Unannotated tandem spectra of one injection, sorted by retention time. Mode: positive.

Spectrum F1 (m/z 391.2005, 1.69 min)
mass/charge|Abund
70.0336|3
86.0665|4
116.0432|8
120.0525|8
128.0800|5
129.0755|4
144.0424|7
150.0651|6
156.0441|4
164.0853|13
165.0897|4
170.0599|4
180.0803|3
182.0974|3
194.0627|5
194.0971|4
196.1138|5
198.0916|6
201.1029|3
210.0939|5
212.1084|20
216.1066|10
229.1372|7
230.1223|100
231.1264|11
242.0879|5
248.1341|6
307.1531|34
308.1588|12
309.1658|12
337.1734|5
355.1795|34
356.1846|4
357.1938|4
373.1868|6

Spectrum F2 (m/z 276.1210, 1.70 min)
mass/charge|Abund
81.0377|3
116.0424|4
118.0380|10
130.0391|7
132.0565|8
142.0382|3
144.0563|13
146.0358|66
147.0416|5
151.0503|4
158.0582|3
159.0682|11
169.0564|3
170.0394|11
188.0505|100
189.0536|10
205.0762|6

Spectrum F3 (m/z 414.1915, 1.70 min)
mass/charge|Abund
86.0654|26
87.0246|9
115.0232|42
116.0432|16
120.0543|6
129.0402|17
133.0353|47
136.0364|21
145.0336|9
155.0574|7
162.0193|17
169.1133|14
173.0294|6
183.1255|6
185.0697|7
190.0618|32
197.1099|100
198.1128|15
199.0842|7
209.1125|10
213.1033|8
217.0237|6
219.0323|7
225.1064|52
226.1075|6
228.1178|10
237.1081|9
251.1122|8
254.1352|9
256.1071|7
281.0855|6
282.1307|24
283.1417|9
310.1848|7
411.1780|9
412.1856|9

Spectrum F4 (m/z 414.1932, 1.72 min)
mass/charge|Abund
70.0298|7
72.0473|9
76.0076|7
84.0118|6
86.0647|34
87.0236|8
115.0226|40
116.0437|19
120.0529|10
129.0399|24
129.0795|7
133.0353|57
136.0370|29
143.0952|13
145.0333|9
155.0588|13
157.1128|7
162.0191|10
171.0890|10
171.1282|11
185.0740|9
190.0623|17
197.1104|100
198.1114|11
209.1115|13
213.1062|5
225.1075|31
226.1082|6
251.1134|12
252.1095|10
254.1323|7
255.1103|8
282.1320|21
310.1775|8
411.1802|14
412.1813|8

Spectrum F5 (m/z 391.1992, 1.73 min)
mass/charge|Abund
70.0308|4
72.0485|3
86.0650|5
116.0427|11
120.0542|9
121.0574|5
129.0788|5
132.0566|5
138.0307|5
144.0433|6
147.0542|3
150.0678|9
159.0691|7
164.0862|15
170.0565|5
187.0667|4
198.0934|11
210.0928|4
212.1100|16
213.1173|5
216.1045|6
229.1400|7
230.1225|100
231.1241|11
242.0879|4
244.1105|4
248.1339|8
258.1179|4
307.1547|34
308.1607|7
309.1641|6
337.1606|4
355.1769|32
357.1879|5
373.1875|7
391.2031|4

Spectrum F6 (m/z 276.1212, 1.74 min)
mass/charge|Abund
91.0243|4
99.0251|5
118.0387|13
123.0534|3
130.0390|10
132.0565|9
142.0423|4
144.0561|17
146.0363|63
147.0407|7
159.0683|15
170.0379|7
188.0502|100
189.0551|14
205.0785|7

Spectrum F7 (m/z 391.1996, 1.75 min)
mass/charge|Abund
84.0134|9
86.0668|7
98.0678|6
116.0430|11
120.0535|14
128.0433|7
128.0809|4
129.0783|5
138.0320|5
144.0433|11
150.0688|15
154.0659|4
156.0433|7
161.0478|7
164.0847|16
170.0383|5
182.0955|4
184.0725|5
185.0799|5
187.0648|4
194.0988|5
198.0929|5
212.1108|11
216.1055|8
230.1219|100
231.1238|10
242.0858|9
244.1173|4
248.1338|7
307.1532|39
308.1574|10
309.1698|8
355.1748|48
356.1795|6
357.1914|5
373.1848|12

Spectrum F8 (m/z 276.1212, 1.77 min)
mass/charge|Abund
118.0377|8
130.0377|8
132.0545|9
142.0413|5
144.0573|18
146.0363|67
147.0391|7
158.0602|3
159.0685|11
170.0389|7
188.0510|100
189.0548|13
205.0759|3

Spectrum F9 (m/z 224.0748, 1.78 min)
mass/charge|Abund
91.0235|5
93.0399|5
103.0260|15
105.0406|4
109.0368|3
120.0538|56
121.0020|100
121.0567|10
122.0066|8
130.9782|4
135.0173|4
205.0258|4

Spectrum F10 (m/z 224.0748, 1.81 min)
mass/charge|Abund
84.0492|4
91.0245|5
93.0361|5
103.0253|16
120.0170|3
120.0540|80
121.0019|100
121.0570|11
122.0056|9
159.0688|3
165.0655|4
205.0281|4

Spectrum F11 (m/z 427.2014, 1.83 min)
mass/charge|Abund
86.0644|8
116.0444|7
120.0538|27
121.0578|8
126.0290|7
129.0779|12
130.0364|6
136.0510|6
146.0376|6
150.0683|28
157.1096|7
162.0705|8
166.0646|10
171.0578|7
185.0473|6
196.0761|12
197.1049|8
198.0742|17
198.0926|20
202.0668|9
216.1059|45
217.1070|13
228.0854|6
230.1012|8
245.0853|40
246.0968|17
264.1090|21
265.1410|19
267.1069|8
267.1527|7
297.1469|20
343.1548|100
344.1581|30
373.1671|19
391.1782|25
424.2100|7

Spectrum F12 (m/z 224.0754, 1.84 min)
mass/charge|Abund
84.0499|5
103.0264|12
120.0545|56
121.0024|100
122.0063|7
163.0535|3

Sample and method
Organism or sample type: Agaricus thiersii
Acquired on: impact HD
Study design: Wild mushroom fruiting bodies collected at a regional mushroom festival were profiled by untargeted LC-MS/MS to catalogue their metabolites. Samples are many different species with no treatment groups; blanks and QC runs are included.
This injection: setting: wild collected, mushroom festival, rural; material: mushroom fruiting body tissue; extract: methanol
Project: Mount Pisgah Mushrooms 2019 Samples
